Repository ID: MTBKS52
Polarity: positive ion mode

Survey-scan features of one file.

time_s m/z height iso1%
942 610.623 4.4e1 -
942 508.492 3.6e1 -
942 607.597 2.9e1 -
942 647.639 2.4e1 -
942 629.585 2.2e1 -
942 113.965 1.5e1 -
942 528.429 1.0e1 -
942 394.342 7.1e0 -
943 646.614 3.8e1 -
943 609.617 3.5e1 -
943 600.557 3.2e1 -
943 523.508 2.4e1 -
943 453.780 2.3e1 -
943 570.494 1.6e1 -
943 588.537 5.1e1 61
943 512.523 3.6e1 -
943 586.528 3.4e1 -
943 661.658 2.2e1 -
943 470.484 1.5e1 -
943 701.651 1.5e1 -
943 756.725 9.1e0 -
944 560.526 3.8e1 -
944 569.579 3.3e1 -
944 649.654 2.6e1 -
944 466.432 1.8e1 -
944 117.960 1.5e1 -
944 109.519 9.8e0 -
944 284.915 4.2e1 -
944 579.561 4.1e1 -
944 537.513 3.8e1 -
944 605.587 3.1e1 -
944 637.647 2.9e1 -
944 101.009 2.8e1 -
944 413.278 2.0e1 -
944 470.484 1.5e1 -
944 105.956 1.2e1 -
945 577.535 3.3e1 -
945 558.495 2.9e1 -
945 927.222 1.9e1 -
945 928.237 1.5e1 -
945 623.615 3.2e1 -
945 182.191 2.7e1 -
945 528.551 1.9e1 -
945 718.701 1.6e1 -
946 565.560 4.8e1 -
946 547.486 2.0e1 -
946 583.601 1.9e1 -
946 526.528 4.8e1 -
946 664.672 4.4e1 -
946 593.580 3.5e1 -
946 617.578 2.9e1 -
946 673.632 1.9e1 -
946 712.672 1.5e1 -
947 646.627 5.2e1 53
947 630.592 3.9e1 -
947 702.683 2.7e1 -
947 102.087 2.4e1 -
947 504.457 1.8e1 -
947 636.646 5.2e1 -
947 648.636 5.1e1 -
947 660.629 4.1e1 -
947 662.647 4.1e1 -
947 652.660 3.9e1 -
947 567.564 3.3e1 -
947 561.516 2.8e1 -
947 513.525 1.7e1 -
947 540.419 7.1e0 -
948 602.566 5.0e1 -
948 616.578 4.7e1 -
948 591.563 4.5e1 -
948 674.652 3.6e1 -
948 656.604 3.4e1 -
948 672.625 3.2e1 -
948 614.576 3.0e1 -
948 508.485 3.0e1 -
948 284.906 2.8e1 -
948 575.536 2.4e1 -
948 700.679 2.1e1 -
948 497.465 1.9e1 -
948 100.955 1.4e1 -
948 466.407 1.2e1 -
948 586.517 3.1e1 -
948 532.480 3.1e1 -
948 684.636 2.7e1 -
948 555.569 2.4e1 -
948 115.965 2.2e1 -
948 677.669 1.9e1 -
948 470.479 1.9e1 -
948 698.632 1.6e1 -
949 519.461 1.7e1 -
949 478.444 1.2e1 -
949 146.980 4.1e1 -
949 619.598 3.2e1 -
949 468.452 1.8e1 -
950 526.536 4.5e1 -
950 621.609 3.7e1 -
950 525.525 2.6e1 -
950 103.955 2.3e1 -
950 732.730 1.4e1 -
950 182.963 5.1e1 -
